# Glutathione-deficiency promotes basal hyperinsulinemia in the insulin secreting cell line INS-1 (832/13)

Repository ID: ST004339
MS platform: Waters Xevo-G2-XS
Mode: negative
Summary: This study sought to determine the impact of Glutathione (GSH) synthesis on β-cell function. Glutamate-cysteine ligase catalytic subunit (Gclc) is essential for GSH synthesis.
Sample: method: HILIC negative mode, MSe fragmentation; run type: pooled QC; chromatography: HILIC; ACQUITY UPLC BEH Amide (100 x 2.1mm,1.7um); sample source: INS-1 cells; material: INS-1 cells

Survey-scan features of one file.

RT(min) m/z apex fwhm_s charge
0.35 248.977 1.1e5 4 -
0.36 398.941 8.3e5 3 -
0.36 387.161 4.2e5 3 -
0.40 307.201 5.7e6 3 -
0.40 346.982 3.8e6 3 -
0.40 422.235 3.8e6 3 -
0.40 351.227 3.2e6 3 -
0.40 187.009 3.1e6 3 -
0.40 368.982 2.2e6 3 -
0.40 294.187 1.7e6 3 -
0.40 321.215 1.7e6 3 -
0.41 421.234 5.0e6 4 -
0.41 381.238 4.1e6 5 1
0.41 309.180 3.1e6 5 -
0.41 435.212 2.3e5 3 -
0.41 661.449 1.8e5 3 -
0.41 458.260 1.3e5 3 -
0.41 96.962 1.2e5 4 -
0.43 474.296 9.4e6 3 -
0.43 465.313 5.9e6 7 -
0.43 425.265 2.6e6 5 -
0.43 293.183 1.3e6 6 -
0.43 439.280 1.2e6 3 -
0.43 411.247 3.2e5 5 -
0.43 398.235 2.5e5 5 -
0.45 340.210 7.7e6 5 -
0.45 325.372 6.1e6 3 -
0.45 327.191 5.1e6 3 -
0.45 312.177 5.0e6 4 -
0.45 473.289 4.9e6 5 -
0.45 469.293 9.5e5 6 -
0.45 417.218 5.0e5 3 -
0.45 483.306 4.2e5 3 -
0.45 328.190 3.3e5 3 -
0.45 687.381 2.8e5 3 -
0.45 226.021 2.3e5 4 -
0.45 527.330 2.0e5 3 -
0.45 437.227 1.8e5 4 -
0.47 326.195 1.0e7 3 -
0.47 339.205 9.4e6 6 -
0.47 311.351 6.3e6 4 -
0.47 298.162 5.9e6 3 -
0.47 313.174 5.6e6 4 1
0.47 183.015 1.5e6 6 1
0.47 299.156 1.5e6 3 1
0.47 645.334 3.4e5 4 -
0.47 481.307 1.8e5 5 1
0.47 499.303 8.2e4 4 -
0.48 311.176 1.4e7 5 -
0.48 325.190 1.0e7 6 -
0.48 915.614 2.2e6 6 -
0.50 321.178 1.2e7 4 -
0.50 297.159 3.4e6 5 -
0.50 323.175 9.5e5 3 1
0.50 309.158 3.7e5 3 -
0.50 165.042 2.3e5 6 -
0.50 873.526 2.2e5 4 -
0.50 564.351 2.1e5 4 -
0.50 149.012 1.5e5 4 -
0.50 396.224 1.4e5 5 -
0.50 205.162 1.2e5 4 -
0.52 655.429 4.2e6 3 -
0.52 654.417 4.6e5 3 -
0.52 657.437 2.7e5 3 -
0.52 395.246 9.3e4 10 -
0.55 367.358 1.8e5 4 -
0.56 339.200 2.5e5 4 -
0.56 211.097 1.1e5 3 -
0.56 223.027 9.5e4 5 -
0.56 457.248 9.1e4 3 -
0.58 659.539 5.5e5 3 -
0.58 207.011 4.3e5 3 -
0.58 199.006 4.1e5 6 -
0.58 613.341 3.7e5 5 -
0.58 121.029 1.1e5 4 -
0.58 339.328 1.0e5 6 -
0.60 185.026 3.6e5 3 -
0.60 331.263 2.0e5 5 -
0.60 311.297 1.6e5 5 -
0.60 309.280 1.4e5 5 -
0.60 329.246 1.4e5 6 -
0.60 348.219 7.8e4 6 -
0.61 819.523 3.9e7 3 -
0.61 773.535 2.1e7 3 1
0.61 771.520 2.1e7 3 1
0.61 793.502 1.7e7 4 -
0.61 745.502 1.5e7 3 1
0.61 791.487 1.2e7 4 -
0.61 769.503 1.1e7 3 1
0.61 743.486 5.9e6 3 1
0.61 741.471 1.4e6 3 1
0.61 759.520 1.3e6 3 1
0.61 717.470 9.9e5 8 1
0.61 765.475 8.8e5 3 1
0.61 745.778 6.3e5 3 -
0.61 757.502 5.8e5 3 1
0.61 303.232 5.2e5 5 1
0.61 785.534 3.7e5 3 1
0.61 327.232 3.3e5 5 1
0.61 731.485 3.1e5 5 1
0.61 784.523 2.7e5 3 -
0.61 715.456 2.3e5 4 1
0.61 755.490 1.8e5 3 1
0.61 739.454 1.7e5 3 1
0.61 305.246 1.6e5 4 -
0.61 779.486 1.4e5 3 -
0.61 801.557 1.4e5 3 -
0.61 763.458 1.2e5 5 -
0.61 810.540 1.2e5 6 -
0.61 812.551 1.1e5 3 -
0.61 729.471 8.2e4 3 1
0.63 283.263 8.0e6 8 -
0.63 281.247 2.5e6 6 -
0.65 279.231 1.7e6 7 1
0.65 283.570 1.6e5 7 -
0.67 256.237 2.3e6 5 -
0.67 277.216 2.3e5 5 -
0.67 254.218 1.0e5 5 -
0.67 171.011 1.0e5 4 -
0.67 561.484 9.2e4 5 1
0.68 241.216 4.0e5 4 1
0.68 533.455 1.7e5 3 1
0.68 323.219 8.4e4 4 -
0.70 227.201 2.7e6 3 -
0.70 199.168 1.0e6 4 1
0.70 297.243 5.5e5 6 1
0.70 804.528 3.2e5 4 -
0.70 225.184 2.0e5 3 -
0.70 213.186 1.9e5 4 -
0.70 661.519 7.4e4 6 1
0.70 675.536 7.3e4 4 -
0.72 143.107 5.8e6 3 -
0.72 171.137 6.6e5 4 -
0.72 299.259 5.4e5 3 1
0.72 269.212 3.2e5 3 -
0.72 185.154 1.7e5 3 -
0.72 295.227 1.2e5 3 -
0.73 719.484 2.7e6 4 1
0.73 293.177 1.6e6 4 1
0.73 221.153 1.0e6 4 -
0.73 157.122 4.6e5 3 -
0.73 248.079 2.5e5 4 -
0.73 733.500 2.2e5 5 -
0.73 691.455 1.2e5 4 1
0.73 693.469 8.7e4 5 -
0.75 748.525 1.2e7 4 1
0.75 746.513 8.6e6 4 1
0.75 772.527 7.4e6 4 -
0.75 774.537 4.4e6 4 1
0.75 852.575 1.8e6 6 1
0.75 866.592 1.7e6 4 1
0.75 854.591 1.0e6 5 1
0.75 868.607 9.9e5 5 1
0.75 794.566 9.6e5 5 -
0.75 864.577 7.1e5 4 -
0.75 850.562 6.9e5 5 1
0.75 800.553 5.9e5 5 1
0.75 748.804 4.6e5 4 -
0.75 878.593 3.9e5 5 1
0.75 838.560 3.8e5 4 1
0.75 892.607 3.5e5 4 1
0.75 746.788 3.1e5 4 -
0.75 876.579 2.7e5 4 1
0.75 890.594 2.6e5 4 1
0.75 880.605 2.0e5 5 1
0.75 734.502 1.9e5 5 1
0.75 894.619 1.9e5 5 1
0.75 780.552 1.6e5 4 -
0.75 926.681 1.1e5 3 1
0.75 928.698 1.1e5 3 1
0.77 788.527 7.9e6 4 1
0.77 790.545 6.8e6 5 -
0.77 764.523 6.8e6 5 1
0.77 766.537 5.9e6 5 1
0.77 722.511 5.5e6 4 -
0.77 762.511 5.5e6 6 1
0.77 792.554 2.9e6 5 -
0.77 826.560 2.4e6 5 1
0.77 840.575 2.4e6 5 -
0.77 763.510 2.0e6 8 -
0.77 816.571 2.0e6 8 -
0.77 738.507 1.7e6 5 1
0.77 818.585 1.6e6 9 1
0.77 802.560 1.6e6 12 1
0.77 844.606 9.1e5 4 1
0.77 736.495 8.4e5 6 1
0.77 770.570 6.9e5 7 -
0.77 724.519 5.2e5 4 -
0.77 824.549 2.7e5 6 1
0.77 756.554 1.1e5 5 1
0.77 813.541 9.3e4 5 -
0.77 728.523 9.0e4 8 1
0.77 762.788 8.7e4 5 -
0.77 779.548 8.7e4 5 -
0.77 671.465 8.5e4 6 1
0.77 697.479 8.1e4 4 -
0.77 699.497 8.1e4 4 -
0.77 700.496 7.3e4 5 1
0.79 742.540 1.4e6 13 1
0.79 804.574 1.4e6 12 1
